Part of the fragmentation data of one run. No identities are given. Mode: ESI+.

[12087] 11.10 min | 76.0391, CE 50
large (over 50%): [76.0393]
medium (10 to 50%): [43.6521; 50.3444]

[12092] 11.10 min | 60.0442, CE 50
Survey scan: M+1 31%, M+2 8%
large (over 50%): [60.0443]
medium (10 to 50%): [43.0178]
small (up to 10%): [42.0338; 47.7132]

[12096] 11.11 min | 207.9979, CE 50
large (over 50%): [50.3484; 53.5920; 62.1992; 64.3941; 67.3581; 69.3107; 72.3029]

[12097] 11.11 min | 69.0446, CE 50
large (over 50%): [69.0447]
medium (10 to 50%): [59.2389]

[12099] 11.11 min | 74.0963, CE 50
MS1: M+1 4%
large (over 50%): [74.0964]
medium (10 to 50%): [46.0651]

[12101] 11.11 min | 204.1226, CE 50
large (over 50%): [53.2421; 55.4166; 73.6593; 158.7541]

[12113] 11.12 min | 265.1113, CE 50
large (over 50%): [65.5680; 90.5690; 141.1181; 174.8532; 210.4888]

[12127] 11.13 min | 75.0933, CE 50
large (over 50%): [46.0650; 47.0684]
medium (10 to 50%): [47.0620]

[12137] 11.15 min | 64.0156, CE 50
large (over 50%): [43.3959; 44.7244]

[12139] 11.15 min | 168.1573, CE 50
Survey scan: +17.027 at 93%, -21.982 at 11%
large (over 50%): [150.0559; 168.1573]
medium (10 to 50%): [50.9465; 71.0097]

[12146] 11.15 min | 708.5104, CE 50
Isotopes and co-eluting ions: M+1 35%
large (over 50%): [174.8321; 198.0582; 327.0797; 495.2659; 551.3270]
medium (10 to 50%): [210.0593; 383.1416; 454.3896]

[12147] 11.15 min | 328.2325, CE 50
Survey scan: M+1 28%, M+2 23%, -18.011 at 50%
large (over 50%): [82.2442; 82.7285; 82.7346; 91.2258; 93.9628; 103.6356; 110.4917; 123.2689; 136.5216; 146.0388]

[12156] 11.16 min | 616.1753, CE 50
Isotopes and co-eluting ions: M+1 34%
large (over 50%): [498.1487; 557.1615; 616.1761]
medium (10 to 50%): [483.1263; 497.1425]
small (up to 10%): [68.0077; 112.1129; 124.0678; 482.1150]

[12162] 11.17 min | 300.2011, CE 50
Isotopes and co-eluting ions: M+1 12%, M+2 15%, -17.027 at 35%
large (over 50%): [60.9515; 81.3978; 96.7390; 99.1237; 139.6640]

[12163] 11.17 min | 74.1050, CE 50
large (over 50%): [46.0651]

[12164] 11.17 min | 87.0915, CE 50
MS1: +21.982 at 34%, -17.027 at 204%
large (over 50%): [87.0920]

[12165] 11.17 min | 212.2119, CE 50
large (over 50%): [50.2044; 58.0651; 59.4128; 74.6497; 106.1567]
medium (10 to 50%): [58.5750]

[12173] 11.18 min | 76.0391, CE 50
large (over 50%): [76.0392]
medium (10 to 50%): [49.6182; 55.0568]

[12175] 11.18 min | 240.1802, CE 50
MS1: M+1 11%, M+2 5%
large (over 50%): [53.8351; 67.9884; 158.2794; 193.7876; 200.7153; 212.3630; 228.9478]

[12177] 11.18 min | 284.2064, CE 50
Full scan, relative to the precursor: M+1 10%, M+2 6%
large (over 50%): [63.9604; 195.0989; 201.0334; 270.3148]

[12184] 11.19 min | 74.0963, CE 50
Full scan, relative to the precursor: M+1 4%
large (over 50%): [74.0963]
medium (10 to 50%): [46.0650]

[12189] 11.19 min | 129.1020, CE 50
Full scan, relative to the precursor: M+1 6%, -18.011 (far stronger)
large (over 50%): [129.1021]
medium (10 to 50%): [112.0993]

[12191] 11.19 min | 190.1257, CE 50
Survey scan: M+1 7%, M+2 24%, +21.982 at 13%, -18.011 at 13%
large (over 50%): [88.3718]

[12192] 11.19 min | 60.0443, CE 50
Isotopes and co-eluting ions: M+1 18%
large (over 50%): [60.0443]
medium (10 to 50%): [43.0178]
small (up to 10%): [42.0338; 44.4557; 50.1176]

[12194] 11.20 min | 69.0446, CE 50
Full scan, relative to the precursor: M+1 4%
large (over 50%): [69.0446]
small (up to 10%): [49.8089]

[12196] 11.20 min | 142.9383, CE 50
large (over 50%): [100.1119]
medium (10 to 50%): [55.0544; 68.0566; 72.0808]

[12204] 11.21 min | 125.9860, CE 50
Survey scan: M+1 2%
large (over 50%): [108.0442]
medium (10 to 50%): [65.0290; 84.9596]

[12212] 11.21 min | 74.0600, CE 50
large (over 50%): [46.0650]

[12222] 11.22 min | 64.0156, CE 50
large (over 50%): [41.5861; 45.1020; 49.6956]

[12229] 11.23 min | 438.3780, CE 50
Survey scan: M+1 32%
large (over 50%): [55.5109; 57.5360; 89.0599; 121.4208; 153.0056; 176.6916; 249.4187; 427.2666]

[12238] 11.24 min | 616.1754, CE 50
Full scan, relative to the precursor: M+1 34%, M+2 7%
large (over 50%): [497.1423; 498.1494; 557.1616; 616.1750]
medium (10 to 50%): [482.1151; 483.1272]
small (up to 10%): [75.0330; 76.9360; 233.8281]

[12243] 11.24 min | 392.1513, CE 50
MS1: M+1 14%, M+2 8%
large (over 50%): [347.0944]
medium (10 to 50%): [80.0815; 93.9382; 320.1218]

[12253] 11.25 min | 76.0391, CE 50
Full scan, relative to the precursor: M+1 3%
large (over 50%): [45.7353; 76.0395]
medium (10 to 50%): [55.0300]

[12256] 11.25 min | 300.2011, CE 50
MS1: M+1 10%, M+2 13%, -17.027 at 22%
large (over 50%): [62.4317; 62.9769; 70.0297; 71.4674; 117.6733; 170.2709]

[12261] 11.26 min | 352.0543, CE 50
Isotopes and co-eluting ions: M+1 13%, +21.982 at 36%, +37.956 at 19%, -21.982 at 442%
large (over 50%): [51.7936; 68.7640; 104.6569; 124.3767; 155.1125; 210.7051]

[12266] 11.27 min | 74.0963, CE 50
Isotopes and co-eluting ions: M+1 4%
large (over 50%): [74.0964]
medium (10 to 50%): [46.0651]

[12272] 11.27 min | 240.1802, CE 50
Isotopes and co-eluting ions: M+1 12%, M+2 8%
large (over 50%): [80.0297; 135.8539; 136.8189; 185.0897]

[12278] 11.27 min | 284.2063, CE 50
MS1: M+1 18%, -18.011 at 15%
large (over 50%): [110.1391; 135.9988; 136.0598; 190.0966; 215.7648; 223.7452; 248.7596; 250.0733; 256.2844; 278.1883]

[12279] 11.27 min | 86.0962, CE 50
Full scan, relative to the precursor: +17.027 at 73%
large (over 50%): [86.0966]
medium (10 to 50%): [45.7074]

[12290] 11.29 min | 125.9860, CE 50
large (over 50%): [84.9597; 108.0442]
medium (10 to 50%): [75.0461]

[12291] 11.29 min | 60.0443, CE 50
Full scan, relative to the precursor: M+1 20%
large (over 50%): [60.0443]
medium (10 to 50%): [43.0178]
small (up to 10%): [42.0338; 56.0810]

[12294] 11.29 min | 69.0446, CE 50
large (over 50%): [69.0447]
small (up to 10%): [40.2950]

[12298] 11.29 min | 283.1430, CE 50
large (over 50%): [50.0643; 75.7604; 119.3174; 239.1059]

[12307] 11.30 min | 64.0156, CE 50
large (over 50%): [46.9294; 51.0064]

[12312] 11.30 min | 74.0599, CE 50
large (over 50%): [46.0651]

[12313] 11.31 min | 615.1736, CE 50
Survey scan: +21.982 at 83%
large (over 50%): [84.0805; 292.9922; 403.8426; 586.6427]

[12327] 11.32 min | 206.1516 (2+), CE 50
large (over 50%): [206.1524]
medium (10 to 50%): [51.7008; 58.0652; 63.1352; 67.0723; 67.3363; 84.0807; 95.3295; 126.6537; 344.7112]

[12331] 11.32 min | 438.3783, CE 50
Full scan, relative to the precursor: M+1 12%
large (over 50%): [64.0566; 87.8763; 92.0091; 142.9009; 184.9220; 186.1893; 344.1052; 380.9635; 406.8756; 431.9277]

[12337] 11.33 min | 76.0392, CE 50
large (over 50%): [43.8448; 45.1066; 59.7763; 61.1456]

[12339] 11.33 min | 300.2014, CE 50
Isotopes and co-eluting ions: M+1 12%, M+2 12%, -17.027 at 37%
large (over 50%): [69.6033; 94.5692; 94.6672; 106.3132; 232.9232; 252.6264]

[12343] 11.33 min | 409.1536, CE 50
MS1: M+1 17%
large (over 50%): [90.8798; 126.0251; 181.0181; 306.0902]

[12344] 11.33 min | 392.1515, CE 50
large (over 50%): [126.5311; 170.2119; 199.8486]

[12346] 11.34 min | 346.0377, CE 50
large (over 50%): [55.5753; 63.6346; 70.9553; 140.1623; 151.6756; 280.4657]

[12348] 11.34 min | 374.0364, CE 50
large (over 50%): [264.1179; 316.9341; 318.7087; 374.0355]

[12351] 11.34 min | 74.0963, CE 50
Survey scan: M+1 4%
large (over 50%): [74.0964]
medium (10 to 50%): [46.0651]

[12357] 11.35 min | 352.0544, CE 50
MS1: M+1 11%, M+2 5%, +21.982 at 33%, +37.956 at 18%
large (over 50%): [83.9998; 223.0116; 244.7244; 313.0041]

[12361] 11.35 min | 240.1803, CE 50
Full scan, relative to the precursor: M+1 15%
large (over 50%): [78.9197; 175.1050; 218.8253]

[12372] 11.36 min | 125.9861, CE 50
large (over 50%): [108.0444]
medium (10 to 50%): [72.8854; 77.4145; 84.9599; 88.5936; 90.2377]

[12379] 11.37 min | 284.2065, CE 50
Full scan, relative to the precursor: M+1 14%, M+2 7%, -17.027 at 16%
large (over 50%): [64.6874; 72.7557; 93.4239; 95.7712; 110.1206; 132.0835]

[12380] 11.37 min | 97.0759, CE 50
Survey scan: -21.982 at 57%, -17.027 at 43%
large (over 50%): [97.0760]
small (up to 10%): [56.7545]

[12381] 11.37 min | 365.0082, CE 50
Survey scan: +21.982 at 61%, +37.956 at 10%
large (over 50%): [53.5636; 72.9301; 88.6056; 93.3199; 261.9806; 300.8778]

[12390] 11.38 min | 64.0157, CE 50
large (over 50%): [58.1688; 61.5669]

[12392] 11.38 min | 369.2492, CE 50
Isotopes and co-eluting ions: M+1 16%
large (over 50%): [58.0653; 84.0809; 369.2523]
medium (10 to 50%): [182.5634; 228.5065]

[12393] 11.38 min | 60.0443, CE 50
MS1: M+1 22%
large (over 50%): [60.0443]
medium (10 to 50%): [43.0178]
small (up to 10%): [42.0338; 47.2228; 50.3848]

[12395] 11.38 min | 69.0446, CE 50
large (over 50%): [69.0447]
medium (10 to 50%): [63.9293]

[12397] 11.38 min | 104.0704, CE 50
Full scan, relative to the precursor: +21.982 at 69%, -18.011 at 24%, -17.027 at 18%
large (over 50%): [58.0651]

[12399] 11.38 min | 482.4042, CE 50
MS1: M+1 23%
large (over 50%): [75.8976; 233.1050; 248.1146; 327.8047]

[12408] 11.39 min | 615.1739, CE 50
large (over 50%): [497.1388; 498.1502; 557.1633]
medium (10 to 50%): [67.9674; 89.0967; 271.9830; 483.1254]
small (up to 10%): [147.0884; 150.8659]

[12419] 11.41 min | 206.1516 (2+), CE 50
large (over 50%): [84.0807; 206.1518]
medium (10 to 50%): [58.0652; 60.0809; 70.0650; 241.1547]
small (up to 10%): [59.0730; 77.2452; 128.1072; 161.6290]

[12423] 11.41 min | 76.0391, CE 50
large (over 50%): [76.0396]

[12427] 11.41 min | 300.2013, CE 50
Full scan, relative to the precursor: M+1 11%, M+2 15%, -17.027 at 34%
large (over 50%): [63.3864; 74.0434; 111.9335; 127.5240; 232.1365]

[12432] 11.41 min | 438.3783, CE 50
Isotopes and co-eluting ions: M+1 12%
large (over 50%): [67.9507; 77.8827; 174.1003; 268.9459; 302.2665; 317.7417]

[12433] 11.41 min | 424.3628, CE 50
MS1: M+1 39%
large (over 50%): [50.5876; 113.6559; 129.9289; 367.5980]

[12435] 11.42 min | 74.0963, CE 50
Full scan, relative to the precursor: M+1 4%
large (over 50%): [74.0964]
small (up to 10%): [46.0651]

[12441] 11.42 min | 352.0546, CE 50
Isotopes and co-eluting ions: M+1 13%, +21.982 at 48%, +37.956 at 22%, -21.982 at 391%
large (over 50%): [66.0427; 172.6586; 190.3241; 259.7466; 271.6494; 277.1799]

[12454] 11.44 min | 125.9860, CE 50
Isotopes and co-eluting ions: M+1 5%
large (over 50%): [84.9597; 108.0444]
medium (10 to 50%): [51.0304]

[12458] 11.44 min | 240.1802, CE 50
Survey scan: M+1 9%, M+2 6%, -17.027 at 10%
large (over 50%): [58.0214; 82.3954; 167.1933; 172.5614; 229.6837]

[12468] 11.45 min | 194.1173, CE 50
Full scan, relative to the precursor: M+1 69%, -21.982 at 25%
large (over 50%): [135.0440; 194.1173]
medium (10 to 50%): [58.0652; 107.0492]

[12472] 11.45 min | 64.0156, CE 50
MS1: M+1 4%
large (over 50%): [40.3697; 43.5844; 43.6217; 46.6519; 46.7948; 50.8685; 51.0123; 51.8964; 56.3278; 57.0180]

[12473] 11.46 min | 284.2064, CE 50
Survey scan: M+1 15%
large (over 50%): [60.1039; 61.0293; 94.4661; 101.4429]

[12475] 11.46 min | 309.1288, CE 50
large (over 50%): [59.0489; 76.0216; 84.0441; 126.0551; 138.0554]
medium (10 to 50%): [67.9063]

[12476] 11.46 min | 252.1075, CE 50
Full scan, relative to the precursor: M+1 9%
large (over 50%): [84.0445; 252.1100]
medium (10 to 50%): [111.8623; 203.9582]

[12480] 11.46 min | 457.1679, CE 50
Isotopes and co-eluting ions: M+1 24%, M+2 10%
large (over 50%): [58.0651; 127.0325; 251.0421; 267.0338; 310.1151]
medium (10 to 50%): [88.9089]

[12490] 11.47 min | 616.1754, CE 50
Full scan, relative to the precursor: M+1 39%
large (over 50%): [498.1486; 557.1625; 616.1738]
medium (10 to 50%): [497.1432]
small (up to 10%): [115.8395; 194.7813; 286.8624; 328.6595; 514.7632]

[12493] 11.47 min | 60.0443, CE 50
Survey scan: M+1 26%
large (over 50%): [60.0443]
medium (10 to 50%): [43.0178]
small (up to 10%): [42.0337; 50.0762]

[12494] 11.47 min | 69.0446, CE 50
large (over 50%): [69.0446]
small (up to 10%): [69.3122]

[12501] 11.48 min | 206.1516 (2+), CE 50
large (over 50%): [206.1519]
medium (10 to 50%): [58.0651; 70.0651; 84.0807]
small (up to 10%): [60.0807; 128.1074; 138.0916; 183.1479; 184.1573; 241.1550]

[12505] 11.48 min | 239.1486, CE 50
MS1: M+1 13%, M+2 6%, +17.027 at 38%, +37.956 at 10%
large (over 50%): [89.0597]
medium (10 to 50%): [62.5939; 70.0655; 70.8029; 110.3924; 165.5606]

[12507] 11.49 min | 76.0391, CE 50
large (over 50%): [57.3002; 57.5729; 59.0867; 61.3961; 76.0393]

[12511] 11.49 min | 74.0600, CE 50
large (over 50%): [46.0651]
small (up to 10%): [74.0601]

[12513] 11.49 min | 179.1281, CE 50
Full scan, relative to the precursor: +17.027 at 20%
large (over 50%): [47.9706; 68.0415; 84.0808; 85.0409; 85.9433; 119.0972; 121.0470]

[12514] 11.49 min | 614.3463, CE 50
large (over 50%): [99.9657; 144.9886; 150.9371; 182.8511; 233.9453; 336.3217; 360.3651]

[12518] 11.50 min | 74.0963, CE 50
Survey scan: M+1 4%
large (over 50%): [74.0964]
medium (10 to 50%): [46.0651]

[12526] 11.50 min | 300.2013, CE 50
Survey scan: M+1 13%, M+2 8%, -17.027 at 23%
large (over 50%): [58.9464; 60.0386; 89.0597; 108.0922]

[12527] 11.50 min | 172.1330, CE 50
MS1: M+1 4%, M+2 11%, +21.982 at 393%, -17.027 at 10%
large (over 50%): [67.0541; 103.8507; 109.1009; 166.1394; 172.1368]

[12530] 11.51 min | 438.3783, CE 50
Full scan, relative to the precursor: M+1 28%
large (over 50%): [94.8810; 154.1185; 256.2483; 306.7313; 402.0733]

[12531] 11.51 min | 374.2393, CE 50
large (over 50%): [72.1026; 111.1865; 129.4492; 162.8895]

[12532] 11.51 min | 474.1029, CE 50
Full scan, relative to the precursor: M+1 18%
large (over 50%): [184.0731]
medium (10 to 50%): [86.0965; 169.1439; 203.0795]

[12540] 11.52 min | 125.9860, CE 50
large (over 50%): [108.0447]
medium (10 to 50%): [44.9749; 60.9459; 67.0474; 80.0488]

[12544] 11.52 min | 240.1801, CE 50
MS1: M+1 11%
large (over 50%): [52.8969; 56.4258; 56.8539; 69.5830; 83.4603; 107.6602]

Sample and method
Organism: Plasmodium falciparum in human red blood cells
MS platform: Thermo Orbitrap Exploris 240
Health: infected
Dose: 41 µM
Strain: PfD7-GFP
Material: red blood cells
Time: 12 h
This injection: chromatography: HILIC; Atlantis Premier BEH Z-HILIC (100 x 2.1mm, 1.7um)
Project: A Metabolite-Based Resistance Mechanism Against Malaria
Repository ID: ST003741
